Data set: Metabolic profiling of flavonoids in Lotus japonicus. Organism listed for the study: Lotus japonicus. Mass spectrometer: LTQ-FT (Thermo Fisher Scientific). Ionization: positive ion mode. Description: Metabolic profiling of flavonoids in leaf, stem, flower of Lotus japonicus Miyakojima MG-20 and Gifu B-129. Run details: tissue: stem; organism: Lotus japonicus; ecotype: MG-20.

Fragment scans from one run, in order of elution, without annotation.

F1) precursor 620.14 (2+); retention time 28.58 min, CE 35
strong (>30%): 379.95 499.78
medium (5-30%): 260.08

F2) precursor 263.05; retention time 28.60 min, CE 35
strong (>30%): 217.11 245.17
medium (5-30%): 173.07 201.18 218.06 223.15 233.27 241.00 244.28 246.05

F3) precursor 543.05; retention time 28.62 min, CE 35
strong (>30%): 480.94
medium (5-30%): 419.08 481.96
weak (<5%): 303.29 506.86 524.90

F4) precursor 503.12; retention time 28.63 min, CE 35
strong (>30%): 263.04
medium (5-30%): 380.77 381.50 382.18

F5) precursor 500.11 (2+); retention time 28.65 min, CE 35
strong (>30%): 380.07
weak (<5%): 260.18

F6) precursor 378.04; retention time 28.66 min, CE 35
strong (>30%): 309.99
medium (5-30%): 309.24 310.99
weak (<5%): 308.06

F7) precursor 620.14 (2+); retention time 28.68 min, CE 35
strong (>30%): 380.02 499.72
weak (<5%): 260.19

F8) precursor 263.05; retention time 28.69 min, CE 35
strong (>30%): 216.99 245.11
medium (5-30%): 98.10 173.01 201.15 218.06 233.07 241.21 244.32 246.38

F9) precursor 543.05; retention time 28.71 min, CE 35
strong (>30%): 480.95
medium (5-30%): 419.09 481.92 524.78
weak (<5%): 452.95

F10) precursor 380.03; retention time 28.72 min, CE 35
strong (>30%): 260.15 311.93
medium (5-30%): 309.98 310.94 312.92
weak (<5%): 261.08

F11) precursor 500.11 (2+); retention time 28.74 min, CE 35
strong (>30%): 380.07

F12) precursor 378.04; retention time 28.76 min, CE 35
strong (>30%): 309.98
medium (5-30%): 308.14 309.24 311.08

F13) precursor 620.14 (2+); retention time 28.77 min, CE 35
strong (>30%): 380.02 499.74
medium (5-30%): 260.19

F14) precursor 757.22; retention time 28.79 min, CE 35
strong (>30%): 287.15 432.96
medium (5-30%): 594.92
weak (<5%): 449.02 611.09

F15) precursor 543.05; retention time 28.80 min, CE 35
strong (>30%): 480.95
medium (5-30%): 419.09 481.91 524.85
weak (<5%): 303.13 420.07 453.05 483.02 506.84

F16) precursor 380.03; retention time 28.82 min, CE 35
strong (>30%): 260.22 310.95 311.93
medium (5-30%): 309.90 313.04
weak (<5%): 261.22

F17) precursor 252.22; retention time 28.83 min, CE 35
strong (>30%): 207.09
medium (5-30%): 208.10 229.18
weak (<5%): 117.07 175.13 211.14 235.21

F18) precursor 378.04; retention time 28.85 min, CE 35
strong (>30%): 309.99
medium (5-30%): 309.23 310.98
weak (<5%): 308.01

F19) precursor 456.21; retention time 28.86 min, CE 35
strong (>30%): 320.81 338.82
medium (5-30%): 162.99 263.11 302.89 320.16 438.73
weak (<5%): 145.02 321.94 339.86

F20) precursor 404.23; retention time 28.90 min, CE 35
strong (>30%): 224.93 386.77
medium (5-30%): 189.22 207.14 368.87 386.02
weak (<5%): 123.20 240.20 241.12 385.23

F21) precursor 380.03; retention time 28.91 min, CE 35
strong (>30%): 310.95 311.94
medium (5-30%): 309.89 312.97
weak (<5%): 260.14

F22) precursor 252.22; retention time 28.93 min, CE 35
strong (>30%): 207.09
medium (5-30%): 208.18 211.03
weak (<5%): 175.00 228.93

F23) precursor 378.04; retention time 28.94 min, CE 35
strong (>30%): 310.00
medium (5-30%): 308.02 309.25 310.98

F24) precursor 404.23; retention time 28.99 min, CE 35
strong (>30%): 224.91
medium (5-30%): 189.17 207.12 368.79 385.91 386.64
weak (<5%): 123.24

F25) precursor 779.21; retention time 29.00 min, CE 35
strong (>30%): 633.09
medium (5-30%): 347.12 634.12
weak (<5%): 348.16 635.14

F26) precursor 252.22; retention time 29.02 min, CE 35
strong (>30%): 207.12
medium (5-30%): 208.23 211.06
weak (<5%): 175.10 234.96

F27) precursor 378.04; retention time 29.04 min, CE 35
strong (>30%): 309.94
medium (5-30%): 307.93 309.13 310.91

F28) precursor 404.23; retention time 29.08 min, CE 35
strong (>30%): 224.98
medium (5-30%): 189.19 207.19 368.71 386.55
weak (<5%): 123.15 385.23

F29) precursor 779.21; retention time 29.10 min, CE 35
strong (>30%): 633.18
medium (5-30%): 347.13 634.13
weak (<5%): 348.07 635.13 704.28

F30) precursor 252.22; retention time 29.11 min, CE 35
strong (>30%): 207.02
medium (5-30%): 208.17 210.98
weak (<5%): 173.11 175.07 212.05 228.92

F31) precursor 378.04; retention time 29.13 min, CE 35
strong (>30%): 310.01
medium (5-30%): 309.22 311.01
weak (<5%): 308.01

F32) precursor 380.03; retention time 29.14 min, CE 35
strong (>30%): 310.97 311.93
medium (5-30%): 309.98 312.95

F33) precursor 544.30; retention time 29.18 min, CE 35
strong (>30%): 214.06 331.20 415.25
medium (5-30%): 185.15 202.10 332.23 416.31 469.26 470.36 487.35

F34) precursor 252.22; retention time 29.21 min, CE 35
strong (>30%): 207.05
medium (5-30%): 208.05 211.08
weak (<5%): 228.98

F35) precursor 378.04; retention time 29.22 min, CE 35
strong (>30%): 309.97
medium (5-30%): 309.08 310.95
weak (<5%): 307.88

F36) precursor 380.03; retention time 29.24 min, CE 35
strong (>30%): 310.99 311.96
medium (5-30%): 309.95 313.06

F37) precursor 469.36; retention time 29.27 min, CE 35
strong (>30%): 259.11 438.20 439.21
medium (5-30%): 424.02 427.07 440.16 448.14 450.19 451.22 452.16

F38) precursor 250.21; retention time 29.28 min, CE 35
strong (>30%): 115.01 172.99
medium (5-30%): 100.99 117.04 173.97 174.95 230.98
weak (<5%): 116.09 132.98

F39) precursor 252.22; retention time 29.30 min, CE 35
strong (>30%): 207.12
medium (5-30%): 208.05 210.93
weak (<5%): 175.08 229.04 231.66

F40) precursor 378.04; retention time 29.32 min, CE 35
strong (>30%): 309.98
medium (5-30%): 309.25 311.03
weak (<5%): 307.92

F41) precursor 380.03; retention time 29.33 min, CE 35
strong (>30%): 310.96 311.93
medium (5-30%): 309.95 312.92

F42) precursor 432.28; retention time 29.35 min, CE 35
strong (>30%): 415.21
medium (5-30%): 416.17

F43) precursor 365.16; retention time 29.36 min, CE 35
strong (>30%): 248.78 320.66 348.10
medium (5-30%): 230.88 249.90 303.03 319.99 321.78 349.08
weak (<5%): 127.00

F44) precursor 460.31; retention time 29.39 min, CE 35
strong (>30%): 415.20
medium (5-30%): 416.26 424.97
weak (<5%): 177.10 221.12 309.14 327.27 371.16 413.93

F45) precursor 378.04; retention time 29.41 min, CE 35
strong (>30%): 310.00
medium (5-30%): 307.97 309.21 310.97

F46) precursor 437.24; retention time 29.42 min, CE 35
strong (>30%): 391.13 392.06 393.32 419.36 437.42
medium (5-30%): 305.45 331.16 366.36 375.05 411.08

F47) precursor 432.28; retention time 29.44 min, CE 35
strong (>30%): 415.19
medium (5-30%): 416.17

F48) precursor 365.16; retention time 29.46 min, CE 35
strong (>30%): 230.87 248.80 320.58 348.09
medium (5-30%): 250.00 319.86 321.66 349.10
weak (<5%): 126.99 302.89

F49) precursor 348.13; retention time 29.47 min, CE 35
strong (>30%): 124.09 142.06 262.11 312.13 330.13
medium (5-30%): 166.12 268.18 297.00 304.12 305.49

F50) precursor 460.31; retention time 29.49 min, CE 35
strong (>30%): 415.18
medium (5-30%): 416.15
weak (<5%): 176.93 221.03 265.09 309.11 327.20 412.78 413.90 424.98

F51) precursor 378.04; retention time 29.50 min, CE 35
strong (>30%): 309.99
medium (5-30%): 308.04 309.24 310.99

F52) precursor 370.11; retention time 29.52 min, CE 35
strong (>30%): 271.06 299.14 326.08 343.13
medium (5-30%): 227.08 284.26 300.17 324.32 327.14 344.10

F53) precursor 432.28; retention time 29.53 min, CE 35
strong (>30%): 415.19
medium (5-30%): 416.27

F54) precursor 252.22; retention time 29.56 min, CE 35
strong (>30%): 207.11
medium (5-30%): 208.16 211.08
weak (<5%): 175.11 195.10 228.96

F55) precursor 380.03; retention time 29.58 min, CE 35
strong (>30%): 311.02 312.00
medium (5-30%): 309.96 313.00
weak (<5%): 345.06

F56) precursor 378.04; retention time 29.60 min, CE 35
strong (>30%): 310.01
medium (5-30%): 308.10 309.21 310.95

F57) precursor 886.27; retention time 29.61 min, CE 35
strong (>30%): 453.92
medium (5-30%): 273.97 287.19 292.03 433.03 594.75
weak (<5%): 436.03 739.88 829.39 869.29

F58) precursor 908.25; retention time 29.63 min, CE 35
strong (>30%): 476.17 762.12 763.16
medium (5-30%): 477.25 764.27 851.17
weak (<5%): 705.24

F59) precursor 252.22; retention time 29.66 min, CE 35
strong (>30%): 207.03
medium (5-30%): 105.05 122.11 208.17 211.03 234.13
weak (<5%): 174.98 205.12 228.96 235.08

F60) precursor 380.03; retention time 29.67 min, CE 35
strong (>30%): 310.97 311.94
medium (5-30%): 310.00 312.94
weak (<5%): 345.15

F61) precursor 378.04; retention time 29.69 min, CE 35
strong (>30%): 309.99
medium (5-30%): 308.11 309.27 310.93
weak (<5%): 243.07 359.11

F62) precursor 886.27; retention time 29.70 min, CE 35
strong (>30%): 274.01 453.92
medium (5-30%): 287.08 292.15 433.11 595.02
weak (<5%): 291.39 435.90 599.98 867.21

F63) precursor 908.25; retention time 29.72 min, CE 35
strong (>30%): 476.18 762.14 763.15
medium (5-30%): 477.23 764.29 851.23
weak (<5%): 705.16

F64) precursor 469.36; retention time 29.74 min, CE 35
strong (>30%): 235.23 352.06 396.86 422.94 425.18 428.27 433.05 450.15 451.21 452.06

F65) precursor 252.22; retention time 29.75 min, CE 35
strong (>30%): 207.11
medium (5-30%): 105.10 122.08 208.20 210.97 234.07 235.04
weak (<5%): 175.06 205.11 211.97

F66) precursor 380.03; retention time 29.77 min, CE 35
strong (>30%): 311.00 311.98
medium (5-30%): 309.96 312.96
weak (<5%): 244.17

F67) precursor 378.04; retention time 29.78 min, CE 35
strong (>30%): 309.99
medium (5-30%): 243.19 309.22 310.96
weak (<5%): 308.05

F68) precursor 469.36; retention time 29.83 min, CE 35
strong (>30%): 433.03 450.19 451.21
medium (5-30%): 235.27 307.12 397.19 425.14 432.32 434.04 452.21

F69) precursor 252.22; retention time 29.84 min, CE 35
strong (>30%): 207.08
medium (5-30%): 208.18 210.99 234.11
weak (<5%): 105.16 122.19 175.13 235.07

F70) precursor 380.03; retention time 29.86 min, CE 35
strong (>30%): 310.99 311.95
medium (5-30%): 309.93 312.91

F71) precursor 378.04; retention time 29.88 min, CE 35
strong (>30%): 309.91
medium (5-30%): 307.94 309.18 310.94

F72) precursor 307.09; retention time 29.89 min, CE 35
strong (>30%): 289.03
medium (5-30%): 261.03 289.98
weak (<5%): 175.07 203.14 245.26 262.06

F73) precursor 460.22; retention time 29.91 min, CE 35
strong (>30%): 165.19 262.95 280.69
medium (5-30%): 415.16
weak (<5%): 416.16 424.96 442.31

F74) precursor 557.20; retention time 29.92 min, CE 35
strong (>30%): 377.83 540.06
medium (5-30%): 244.12 261.86 378.97 520.76 541.11
weak (<5%): 340.96 510.02

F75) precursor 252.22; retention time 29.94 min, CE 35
strong (>30%): 207.10
medium (5-30%): 208.09 211.00
weak (<5%): 175.03

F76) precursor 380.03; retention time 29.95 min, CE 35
strong (>30%): 310.96 311.94
medium (5-30%): 309.90 312.93

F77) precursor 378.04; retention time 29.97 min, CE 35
strong (>30%): 309.93
medium (5-30%): 307.96 309.12 311.02
weak (<5%): 262.00

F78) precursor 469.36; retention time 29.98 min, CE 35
strong (>30%): 450.17
medium (5-30%): 235.24 424.24 425.17 433.07 451.13 452.14
weak (<5%): 423.07 432.28 447.94

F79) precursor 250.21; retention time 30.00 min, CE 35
strong (>30%): 172.98
medium (5-30%): 114.98 117.05 174.00 175.02 231.03
weak (<5%): 101.08 116.15 132.97

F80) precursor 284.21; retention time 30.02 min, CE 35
strong (>30%): 239.16
medium (5-30%): 240.16
weak (<5%): 133.07 177.11

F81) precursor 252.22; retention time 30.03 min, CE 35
strong (>30%): 207.05
medium (5-30%): 208.21 211.19
weak (<5%): 174.23 175.17 231.34

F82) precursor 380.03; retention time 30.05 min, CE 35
strong (>30%): 310.96 311.94
medium (5-30%): 309.93 313.00

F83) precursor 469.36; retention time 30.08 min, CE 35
strong (>30%): 450.23 451.14 452.11
medium (5-30%): 235.20 307.18 421.96 423.08 424.09 432.95 447.93

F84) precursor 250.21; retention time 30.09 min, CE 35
strong (>30%): 114.99 173.02
medium (5-30%): 101.09 117.08 174.05 175.08 230.99
weak (<5%): 116.28

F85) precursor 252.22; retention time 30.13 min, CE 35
strong (>30%): 207.12
medium (5-30%): 208.21 211.00
weak (<5%): 175.11 212.08 230.29 231.32 232.98

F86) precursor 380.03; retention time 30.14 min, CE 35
strong (>30%): 310.98 311.98
medium (5-30%): 309.95 312.94

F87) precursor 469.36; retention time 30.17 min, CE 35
strong (>30%): 235.20 307.17 421.87 422.99 423.99 450.19 451.12 452.09
medium (5-30%): 425.06 438.99

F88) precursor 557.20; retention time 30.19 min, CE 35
strong (>30%): 377.82 540.08
medium (5-30%): 244.05 261.84 378.84 541.20
weak (<5%): 226.19 471.55 504.12

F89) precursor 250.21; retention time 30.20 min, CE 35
strong (>30%): 114.97 173.04
medium (5-30%): 101.07 116.98 174.04 175.02 230.93
weak (<5%): 116.03

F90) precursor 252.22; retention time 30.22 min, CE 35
strong (>30%): 207.09
medium (5-30%): 208.12 211.01
weak (<5%): 175.20 228.94 230.41 231.37

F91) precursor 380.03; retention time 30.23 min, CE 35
strong (>30%): 310.94 311.92
medium (5-30%): 309.93 312.90
weak (<5%): 262.95

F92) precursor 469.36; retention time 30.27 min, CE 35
strong (>30%): 235.14 307.23 450.15 451.18 452.15
medium (5-30%): 423.09 424.19 425.10 439.17 448.93

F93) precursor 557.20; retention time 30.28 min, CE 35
strong (>30%): 377.83 540.02
medium (5-30%): 244.00 261.90 378.95 443.81 504.18 541.11
weak (<5%): 310.15 471.24

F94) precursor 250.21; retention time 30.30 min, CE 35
strong (>30%): 115.01 172.99
medium (5-30%): 117.11 174.01 174.96 231.05
weak (<5%): 101.00 115.91 133.05

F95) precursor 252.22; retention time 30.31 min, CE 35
strong (>30%): 207.04
medium (5-30%): 208.02 211.05
weak (<5%): 172.99 173.85 175.12 212.11

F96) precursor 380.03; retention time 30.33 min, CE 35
strong (>30%): 310.99 311.98
medium (5-30%): 309.95 313.00

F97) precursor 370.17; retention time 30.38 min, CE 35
strong (>30%): 335.02 352.75
medium (5-30%): 177.06 207.04
weak (<5%): 159.10 336.21

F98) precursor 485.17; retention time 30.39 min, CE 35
strong (>30%): 163.08 237.03
medium (5-30%): 201.25 219.19 410.62 442.97 443.98 449.04 467.05
weak (<5%): 327.12

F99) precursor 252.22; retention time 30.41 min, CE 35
strong (>30%): 207.07
medium (5-30%): 208.21 211.02
weak (<5%): 172.98 175.13 212.04 235.00

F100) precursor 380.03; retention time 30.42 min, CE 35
strong (>30%): 310.93 311.92
medium (5-30%): 309.94 312.96

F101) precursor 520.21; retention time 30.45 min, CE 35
strong (>30%): 237.08 484.93
medium (5-30%): 486.04
weak (<5%): 163.04 466.95

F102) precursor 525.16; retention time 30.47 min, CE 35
strong (>30%): 481.17
medium (5-30%): 439.26 482.16
weak (<5%): 507.09

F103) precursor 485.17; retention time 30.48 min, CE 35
strong (>30%): 237.04
medium (5-30%): 163.10 279.17 442.96 443.95 449.11 466.99
weak (<5%): 187.19 201.19 327.17

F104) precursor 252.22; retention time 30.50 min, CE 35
strong (>30%): 207.10
medium (5-30%): 175.17 208.09 211.02
weak (<5%): 179.20 194.97 212.03 235.08

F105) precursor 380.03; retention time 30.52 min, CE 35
strong (>30%): 310.96 311.91
medium (5-30%): 309.98 313.02

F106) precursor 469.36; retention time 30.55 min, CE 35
strong (>30%): 209.17 235.23 303.11 320.05 423.08 424.19 450.21 451.11 452.06
medium (5-30%): 432.96

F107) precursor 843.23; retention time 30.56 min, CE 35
strong (>30%): 432.98 680.92
medium (5-30%): 287.16
weak (<5%): 534.99 645.11 663.22 681.84 697.15

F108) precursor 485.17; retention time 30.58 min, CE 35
strong (>30%): 163.10 237.07
medium (5-30%): 201.18 205.15 327.09 442.99 443.93
weak (<5%): 219.14 345.22 467.14

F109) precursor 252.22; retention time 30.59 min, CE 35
strong (>30%): 207.13
medium (5-30%): 208.09 211.01
weak (<5%): 174.17 175.19 179.13 228.99 230.15 235.05

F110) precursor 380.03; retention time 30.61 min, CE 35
strong (>30%): 310.93 311.92
medium (5-30%): 309.95 312.96

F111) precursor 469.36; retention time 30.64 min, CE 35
strong (>30%): 209.12 235.26 307.11 320.19 423.18 425.08 432.97 450.13 450.88 452.02

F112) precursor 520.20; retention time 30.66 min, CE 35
strong (>30%): 236.99 484.90
weak (<5%): 466.95 486.06

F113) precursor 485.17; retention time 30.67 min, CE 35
strong (>30%): 237.10
medium (5-30%): 163.10 201.19 219.22 278.97 327.18 443.00 444.01 449.19 467.00

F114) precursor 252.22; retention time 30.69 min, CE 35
strong (>30%): 207.04
medium (5-30%): 208.11 210.99
weak (<5%): 173.06 175.07 195.17 235.08

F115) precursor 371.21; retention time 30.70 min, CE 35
strong (>30%): 209.08 327.17 335.05 352.85
medium (5-30%): 176.93 227.06 284.21 336.07 352.18 353.84

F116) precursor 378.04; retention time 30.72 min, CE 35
strong (>30%): 309.91
medium (5-30%): 308.12 309.15 310.90

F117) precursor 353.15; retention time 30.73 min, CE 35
strong (>30%): 177.01 191.15 307.11 311.11 334.05 335.07
medium (5-30%): 121.16 123.12 209.19 308.10

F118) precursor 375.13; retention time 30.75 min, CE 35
strong (>30%): 307.90
medium (5-30%): 199.09
